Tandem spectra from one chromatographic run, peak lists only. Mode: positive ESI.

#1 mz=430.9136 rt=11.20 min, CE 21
# small
426.9992; 311.2945; 309.2264; 287.2488; 98.9844; 64.9775; 64.0972; 60.0809
# medium
430.9140
# large
158.9640

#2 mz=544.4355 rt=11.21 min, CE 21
# large
432.8294; 227.0832; 192.1155; 158.9634; 114.1103; 103.9833; 102.1150; 98.9246; 64.9775

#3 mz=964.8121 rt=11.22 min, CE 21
# medium
964.8110
# large
102.1277

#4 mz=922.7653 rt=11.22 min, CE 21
# small
808.5710; 736.1169; 358.1170; 300.8122; 197.0809; 136.1062; 102.1218
# large
922.7639

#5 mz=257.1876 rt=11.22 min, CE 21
# small
196.0052; 195.0125; 179.0624; 141.9313; 61.0532
# large
257.1875

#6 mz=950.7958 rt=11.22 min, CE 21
# large
476.8771; 387.6891; 323.0947; 170.0114; 148.9250

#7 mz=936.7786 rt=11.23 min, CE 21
# small
620.5958; 521.1151; 514.2895; 197.0806; 196.8181
# large
936.7802

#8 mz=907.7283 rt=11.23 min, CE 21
# small
439.3658; 430.0876; 356.0691; 355.0692; 322.9424; 221.0844; 102.1278
# large
907.7289

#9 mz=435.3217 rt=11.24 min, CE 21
# medium
232.2198; 216.1699; 139.1371
# large
435.3251

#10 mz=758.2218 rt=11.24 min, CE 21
# small
506.5386; 503.1071; 429.0865; 355.0692; 341.0181; 309.8737; 281.0512; 239.0950; 234.8222; 225.0434; 221.0842; 184.0734; 167.0556; 149.0453; 146.9819; 140.8446; 111.0692; 95.8819
# medium
415.0372; 359.0284; 299.0617
# large
758.2212

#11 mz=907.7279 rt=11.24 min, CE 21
# large
789.3755; 654.0900; 415.4297; 307.9935; 229.8920; 224.2335; 156.9143; 126.9991

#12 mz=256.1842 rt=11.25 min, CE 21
# small
194.0093; 125.1071; 88.0756
# large
256.1841

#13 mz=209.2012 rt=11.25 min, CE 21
# small
167.0337; 149.0232
# large
209.2011

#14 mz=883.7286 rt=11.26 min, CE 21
# medium
883.7378; 866.7003; 476.9847; 290.2721; 198.0848; 184.0734; 127.1314; 127.1236
# large
197.0810

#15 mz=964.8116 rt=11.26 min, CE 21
# small
467.8976; 453.5197; 447.9923; 277.1460; 204.2532; 146.9807; 115.1028
# medium
103.1312
# large
102.1277

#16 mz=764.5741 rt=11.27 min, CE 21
# medium
764.5742
# large
102.1277

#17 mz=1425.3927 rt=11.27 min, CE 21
# small
431.0870; 282.0510; 222.0844
# medium
1425.3864; 1409.3534; 430.0874; 429.0871; 415.0365; 359.0284; 357.0666; 356.0685; 341.0178; 300.0624; 295.1035; 285.0090; 281.0511; 239.0944; 225.0432
# large
355.0702; 299.0617; 221.0842; 149.0448

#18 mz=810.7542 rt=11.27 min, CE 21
# small
465.8658; 331.8006; 214.9678; 191.8866; 129.9703
# medium
631.8727; 184.0732
# large
810.7517

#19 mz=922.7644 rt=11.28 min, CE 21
# medium
612.4913; 580.8304; 411.9357; 294.8363; 204.9529; 169.0114; 167.9187
# large
472.2297; 438.3505; 300.9092; 184.0735; 113.0622

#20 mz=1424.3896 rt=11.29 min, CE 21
# small
1408.3573; 1407.3596; 503.1055; 429.0891; 418.9952; 415.0370; 369.1228; 359.0281; 344.9770; 341.0175; 295.1029; 285.0091; 281.0508; 239.0948; 227.0217; 225.0428; 167.0553; 149.0449
# medium
355.0701; 299.0618; 221.0843
# large
1424.3901

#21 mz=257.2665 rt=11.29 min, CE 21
# small
199.9398; 196.0049; 195.0127; 135.0614; 88.0756; 71.0666
# large
257.2670

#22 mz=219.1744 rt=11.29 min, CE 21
# small
183.0913; 69.0551
# large
219.1742

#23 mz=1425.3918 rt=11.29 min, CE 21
# medium
1117.9561; 1061.8434; 429.0877; 372.6867; 360.0306; 358.0692; 357.0668; 301.0583; 300.0612; 281.0512; 227.0393; 225.0430; 223.0815; 190.0731; 190.0629
# large
575.5023; 356.0707; 355.0693; 299.0613; 239.0946; 221.0845; 149.0445

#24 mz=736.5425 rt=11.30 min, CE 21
# small
709.8875; 607.3906; 551.3261; 507.6982; 503.6022; 495.2655; 314.2771; 288.1962; 283.8002; 264.1051; 193.0535; 186.1936; 114.0289
# medium
663.4508
# large
736.5417

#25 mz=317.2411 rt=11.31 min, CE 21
# small
282.2671; 211.0415; 205.8346; 61.9735
# large
203.0851; 102.1277

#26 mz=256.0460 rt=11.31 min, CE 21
# small
125.1073; 88.0756
# large
256.0460; 194.0091

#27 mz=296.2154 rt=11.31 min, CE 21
# small
193.8230; 63.0499
# medium
207.1858; 126.1107; 125.1073
# large
208.1890

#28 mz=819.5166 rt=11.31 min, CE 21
# medium
673.9266; 468.4014; 379.9518; 228.1165; 156.1634; 156.1385
# large
550.4904; 549.4871; 156.1748

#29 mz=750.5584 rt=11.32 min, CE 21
# large
750.5585; 88.1120

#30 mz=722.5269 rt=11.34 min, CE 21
# small
664.4588; 495.2660; 484.7435; 467.9935; 89.1173
# medium
663.4534; 607.3912; 551.3288
# large
722.5268

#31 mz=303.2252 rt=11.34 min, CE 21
# small
283.2823; 263.0063; 88.1120
# large
102.1277

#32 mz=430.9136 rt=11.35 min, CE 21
# small
334.7962; 320.9186; 215.7813; 116.0306; 93.9461; 71.0696; 64.9774; 60.0809
# medium
430.9149
# large
158.9640

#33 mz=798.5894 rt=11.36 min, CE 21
# medium
459.4573; 426.0822; 423.8687; 365.0338; 88.9327
# large
519.6504; 184.0735; 160.9918

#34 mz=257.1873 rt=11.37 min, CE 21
# small
195.0126; 158.0831; 155.1126; 146.0606; 140.0608; 66.9811; 59.9126
# large
257.1875

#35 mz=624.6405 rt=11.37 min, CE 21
# small
513.2589; 443.8090; 369.1219; 300.0812; 295.1023; 239.0954; 221.0846; 206.0209; 158.1909
# medium
565.5642
# large
624.6351; 88.1121

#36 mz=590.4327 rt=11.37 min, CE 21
# small
557.5995; 450.2605; 445.0142; 399.3337; 271.2590; 191.1268; 176.8424; 168.0563; 138.1074; 91.9145
# medium
590.4283
# large
102.1278

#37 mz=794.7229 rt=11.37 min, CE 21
# medium
497.4458; 344.9786; 324.4048; 232.2838; 102.1276
# large
551.4955; 550.4896; 525.4767; 524.4771; 523.4644; 522.4599; 184.0739

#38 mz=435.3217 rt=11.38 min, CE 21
# medium
309.7749; 304.7794; 288.1326; 221.2381; 94.0519; 75.8904; 61.9251; 58.9809
# large
435.3224

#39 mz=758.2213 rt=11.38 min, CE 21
# small
729.9514; 503.1062; 436.4916; 429.0890; 389.1819; 359.0287; 355.0695; 341.0179; 281.0512; 264.0132; 239.0947; 225.0432; 221.0844; 199.8854; 167.0553; 149.0449; 142.8514; 102.0692
# medium
415.0358; 299.0620; 184.0733
# large
758.2211

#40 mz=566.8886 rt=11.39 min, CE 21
# medium
508.8694; 471.7565; 430.9137; 327.3379; 311.3142; 310.3308; 310.3102; 235.9003; 195.0616
# large
328.3408; 300.3088; 299.3064; 283.2830; 282.2791; 158.9641

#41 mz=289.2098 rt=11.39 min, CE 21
# small
198.0262; 97.9162; 97.0657; 68.0508
# large
88.1120

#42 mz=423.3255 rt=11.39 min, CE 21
# small
123.8586; 104.9584; 92.9068; 89.0597
# large
423.3261

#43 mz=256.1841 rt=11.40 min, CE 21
# small
194.0091; 125.1071
# large
256.1840

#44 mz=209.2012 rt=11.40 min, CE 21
# small
167.0341; 149.0234
# large
209.2011

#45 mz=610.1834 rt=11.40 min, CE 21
# small
537.5355; 299.0620; 231.1484; 118.8845; 100.9561
# large
610.1852; 355.0705

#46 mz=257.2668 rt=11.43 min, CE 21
# small
244.1999; 198.2183; 196.0054; 195.0129; 138.8327; 124.1211; 52.9456
# large
257.2668

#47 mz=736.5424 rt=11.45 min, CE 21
# small
651.3599; 607.3883; 551.3276; 495.2654; 370.4104; 349.7798
# medium
663.4541
# large
736.5424

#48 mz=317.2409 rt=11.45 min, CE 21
# small
106.0095
# medium
203.0850
# large
102.1276

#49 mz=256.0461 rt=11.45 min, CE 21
# small
125.1072; 88.0757
# large
256.0459; 194.0093

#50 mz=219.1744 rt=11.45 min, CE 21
# small
151.1589; 66.9514
# large
219.1743

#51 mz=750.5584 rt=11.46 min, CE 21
# large
750.5580; 88.1120

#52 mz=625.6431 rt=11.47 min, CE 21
# small
205.9895; 97.8647; 67.9805
# medium
566.5717; 536.7309; 513.2563; 391.3086
# large
625.6385; 88.1121

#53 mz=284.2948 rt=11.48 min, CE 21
# small
284.0552
# large
284.2947

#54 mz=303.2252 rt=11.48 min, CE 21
# small
204.8238; 135.0140; 69.0994
# large
102.1276

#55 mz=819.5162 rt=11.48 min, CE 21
# medium
786.2432; 696.6346; 502.9574
# large
752.5170; 549.4864; 156.1747; 129.1643

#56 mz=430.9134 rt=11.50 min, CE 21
# small
331.7710; 311.2950; 245.1280; 219.7793; 155.9123; 85.1220; 64.9774; 61.9213; 60.0808
# medium
430.9135
# large
158.9640

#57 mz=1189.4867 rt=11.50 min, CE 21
# large
898.7034; 665.4348; 589.4968; 544.4703; 507.8623; 238.7950; 209.1441; 172.9773

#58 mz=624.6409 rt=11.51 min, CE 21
# small
582.7508; 565.5645; 537.5323; 513.2574; 495.0017; 448.1996; 444.2026; 436.7954; 433.2583; 369.1223; 360.7518; 301.1867; 301.1642; 299.3044; 295.1042; 221.0845; 162.9869; 158.9641; 80.9479; 69.9317
# large
624.6351; 88.1120

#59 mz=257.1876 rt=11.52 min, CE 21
# small
196.0048; 195.0124
# large
257.1876

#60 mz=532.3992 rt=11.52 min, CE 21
# medium
245.1797; 226.0056; 102.1275; 81.0252
# large
142.1225

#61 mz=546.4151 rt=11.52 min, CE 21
# large
263.0750; 156.1381; 60.0480

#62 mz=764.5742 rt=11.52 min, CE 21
# medium
764.5740
# large
102.1277

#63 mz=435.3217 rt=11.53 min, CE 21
# medium
400.1141; 258.3242; 182.0851; 123.8486; 111.9722
# large
435.3256

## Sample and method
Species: Homo sapiens; human cytomegalovirus
Instrument: Thermo Orbitrap Exploris 240
Preparation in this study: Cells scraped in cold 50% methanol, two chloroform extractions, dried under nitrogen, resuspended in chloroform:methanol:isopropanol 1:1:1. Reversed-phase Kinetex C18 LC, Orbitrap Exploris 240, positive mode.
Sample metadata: treatment: HCMV infection with vehicle (water); method: positive mode, reversed phase C18; material: cultured primary fibroblast cells; strain: primary human foreskin fibroblasts (HFF); time: 72 hours post infection
Data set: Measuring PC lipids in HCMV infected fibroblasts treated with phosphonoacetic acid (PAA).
